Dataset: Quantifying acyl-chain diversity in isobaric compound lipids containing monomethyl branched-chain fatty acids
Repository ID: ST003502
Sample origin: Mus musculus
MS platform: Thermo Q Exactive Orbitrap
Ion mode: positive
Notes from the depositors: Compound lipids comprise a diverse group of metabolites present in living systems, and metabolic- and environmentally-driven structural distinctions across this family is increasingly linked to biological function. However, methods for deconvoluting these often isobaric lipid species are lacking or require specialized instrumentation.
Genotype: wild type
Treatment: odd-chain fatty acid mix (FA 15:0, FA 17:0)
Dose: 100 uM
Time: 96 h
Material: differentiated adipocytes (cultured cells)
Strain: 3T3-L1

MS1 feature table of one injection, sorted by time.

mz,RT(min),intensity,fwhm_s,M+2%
748.5838,1.56,7.5e5,1,-
774.6003,1.56,7.1e5,1,-
780.5539,1.56,6.4e5,1,-
784.5844,1.56,5.9e5,1,-
808.5852,1.56,5.4e5,1,-
810.5998,1.56,5.4e5,1,-
720.5548,1.56,4.2e5,1,-
756.5541,1.56,3.7e5,2,-
718.5393,1.56,3.6e5,1,-
754.5369,1.56,3.5e5,2,-
760.5848,1.59,3.9e6,1,14
758.5699,1.59,2.3e6,1,-
734.5679,1.59,1.7e6,1,9
746.5697,1.59,1.6e6,1,-
730.5389,1.59,1.2e6,1,-
786.6008,1.59,9.5e5,1,-
782.5691,1.59,8.7e5,1,-
788.6159,1.59,8.2e5,1,12
703.5751,1.59,6.3e5,1,14
780.5539,1.59,6.1e5,1,-
774.6005,1.59,6.1e5,1,16
748.5836,1.59,6.0e5,1,-
784.5843,1.59,4.8e5,1,-
810.5998,1.59,4.7e5,1,-
808.5849,1.59,4.6e5,1,-
720.5543,1.59,4.1e5,1,-
718.5385,1.59,3.8e5,1,-
732.5544,1.63,8.9e5,1,-
760.5856,1.63,6.9e5,1,14
758.5702,1.63,3.9e5,1,-
732.5547,1.68,7.2e5,1,-
760.5857,1.68,5.2e5,1,14
732.5546,1.71,2.4e6,1,-
760.5854,1.71,1.7e6,1,14
758.5705,1.71,1.0e6,1,-
746.5700,1.71,7.3e5,1,-
730.5395,1.71,5.6e5,1,-
782.5696,1.71,4.3e5,1,-
786.6017,1.71,3.9e5,1,-
732.5547,1.74,1.3e6,1,-
760.5857,1.74,1.1e6,1,14
758.5706,1.74,5.4e5,1,-
734.5688,1.74,4.3e5,1,-
746.5701,1.74,4.0e5,1,-
732.5545,1.78,5.5e5,1,-
760.5857,1.78,4.0e5,1,15
732.5548,1.86,6.0e5,1,-
760.5861,1.86,4.8e5,1,15
732.5548,1.90,6.6e5,1,-
760.5860,1.90,5.0e5,1,14
732.5546,1.95,9.4e5,1,30
760.5857,1.95,6.8e5,1,14
758.5703,1.95,4.0e5,1,-
732.5546,2.00,1.3e6,1,-
760.5854,2.00,1.0e6,1,14
758.5702,2.00,5.9e5,1,-
746.5700,2.00,4.1e5,1,-
732.5544,2.07,1.8e6,1,-
760.5852,2.07,1.3e6,1,14
758.5701,2.07,7.6e5,1,-
746.5698,2.07,5.5e5,1,-
730.5390,2.07,3.9e5,1,-
732.5546,2.18,1.0e6,1,-
760.5855,2.18,9.4e5,1,15
758.5703,2.18,4.4e5,1,-
734.5688,2.18,4.0e5,1,9
746.5702,2.18,3.6e5,1,-
288.9217,2.36,4.8e5,7,-
226.9513,2.40,5.1e5,17,-
283.1748,2.43,1.4e6,17,-
327.2009,2.43,5.1e5,16,-
416.2850,2.43,4.1e5,16,-
504.3010,2.43,3.8e5,15,-
239.1486,2.45,2.0e6,17,2
388.2537,2.45,9.8e5,17,-
432.2800,2.45,9.5e5,16,-
520.3325,2.45,4.9e5,16,-
518.3532,2.45,3.7e5,15,-
576.3950,2.45,4.5e5,14,-
300.2013,2.47,5.4e5,16,-
311.2060,2.48,5.6e5,15,-
474.3269,2.48,5.2e5,15,-
545.3765,2.48,3.9e5,13,-
678.4625,2.48,3.8e5,14,-
344.2274,2.49,8.0e5,16,-
386.2744,2.49,7.8e5,14,-
476.3062,2.49,7.3e5,16,-
532.3687,2.49,5.8e5,14,-
347.2300,2.49,5.6e5,13,-
261.1305,2.49,5.3e5,15,-
372.2587,2.49,5.0e5,15,-
328.2324,2.49,4.6e5,15,-
481.3996,2.51,1.2e6,13,-
430.3007,2.51,7.0e5,15,-
320.2944,2.51,4.8e5,15,-
217.1043,2.51,3.8e5,15,-
342.2635,2.51,3.8e5,16,-
241.2032,2.52,3.6e6,15,-
245.1356,2.56,3.7e5,12,-
267.1798,2.56,6.4e5,15,-
325.2268,2.59,7.2e5,15,-
353.1448,2.59,5.1e5,15,-
820.7384,2.61,3.8e5,4,-
822.7531,2.61,3.5e5,4,-
348.3255,2.65,1.3e6,14,-
444.3161,2.65,1.1e6,13,-
559.3909,2.67,2.1e6,4,-
610.4250,2.67,2.1e6,4,-
458.3313,2.67,1.8e6,5,-
603.4171,2.67,1.6e6,4,-
706.4928,2.67,1.5e6,3,-
502.3574,2.67,1.5e6,5,-
604.4255,2.67,1.4e6,5,-
657.4559,2.67,1.4e6,7,-
654.4509,2.67,1.4e6,4,-
661.7925,2.67,1.4e6,3,-
627.9376,2.67,1.3e6,5,-
400.2897,2.67,1.3e6,6,-
808.5596,2.67,1.3e6,4,-
679.4678,2.67,1.2e6,4,-
546.3837,2.67,1.2e6,3,-
339.2369,2.67,1.1e6,5,-
701.4838,2.67,1.1e6,3,-
730.5033,2.67,1.1e6,3,-
756.5197,2.67,1.0e6,3,-
593.4128,2.67,1.0e6,3,-
608.0908,2.67,9.7e5,4,-
649.9519,2.67,9.6e5,4,-
727.4980,2.67,9.2e5,3,-
699.8210,2.68,3.8e6,7,-
680.4749,2.68,3.8e6,7,-
665.7992,2.68,3.4e6,8,-
719.1673,2.68,3.4e6,7,-
748.8512,2.68,3.4e6,4,-
651.1225,2.68,3.4e6,7,-
714.4970,2.68,3.4e6,6,-
733.8428,2.68,3.3e6,7,-
753.1894,2.68,3.1e6,6,-
865.5990,2.68,3.0e6,8,-
668.4669,2.68,2.8e6,4,-
617.0976,2.68,2.8e6,4,-
782.5408,2.68,2.7e6,5,-
767.8653,2.68,2.7e6,6,-
777.8707,2.68,2.6e6,5,-
894.6161,2.68,2.6e6,4,-
631.7773,2.68,2.5e6,9,-
639.4461,2.68,2.5e6,5,-
683.4723,2.68,2.4e6,4,-
909.6285,2.68,2.3e6,8,-
801.8873,2.68,2.2e6,5,-
749.1838,2.68,2.2e6,5,-
712.4933,2.68,2.2e6,4,-
821.8995,2.68,2.1e6,4,-
741.5142,2.68,2.1e6,4,-
566.3995,2.68,2.0e6,4,-
938.6496,2.68,2.0e6,9,-
967.6678,2.68,1.9e6,7,-
850.9186,2.68,1.9e6,4,-
560.3995,2.68,1.8e6,5,-
814.5697,2.68,1.8e6,10,-
606.1740,2.68,1.8e6,3,-
544.3870,2.68,1.7e6,8,-
597.7509,2.68,1.7e6,3,-
516.3730,2.68,1.7e6,7,-
916.6357,2.68,1.6e6,10,-
816.5632,2.68,1.6e6,7,-
613.4279,2.68,1.6e6,5,-
612.7608,2.68,1.6e6,5,-
628.1869,2.68,1.5e6,3,-
583.0750,2.68,1.5e6,4,-
855.5906,2.68,1.5e6,4,-
591.4138,2.68,1.5e6,8,-
668.2146,2.68,1.5e6,3,-
620.6844,2.68,1.5e6,4,-
591.6636,2.68,1.5e6,3,-
835.9102,2.68,1.5e6,6,-
887.6100,2.68,1.4e6,3,-
764.0292,2.68,1.4e6,3,-
989.6821,2.68,1.4e6,8,-
631.6911,2.68,1.4e6,4,-
690.9825,2.68,1.4e6,3,-
617.1804,2.68,1.4e6,4,-
537.3785,2.68,1.4e6,4,-
860.5908,2.68,1.4e6,3,-
475.1565,2.68,1.4e6,5,-
875.5996,2.68,1.4e6,3,-
1040.7172,2.68,1.3e6,9,-
635.4416,2.68,1.3e6,6,-
414.3052,2.68,1.3e6,10,-
620.9321,2.68,1.3e6,4,-
617.9351,2.68,1.3e6,3,-
865.9259,2.68,1.3e6,3,-
605.9236,2.68,1.3e6,3,-
635.6901,2.68,1.3e6,3,-
616.9299,2.68,1.3e6,4,-
638.9433,2.68,1.3e6,3,-
587.9102,2.68,1.3e6,4,-
613.6766,2.68,1.3e6,3,-
653.7040,2.68,1.3e6,3,-
785.5411,2.68,1.2e6,4,-
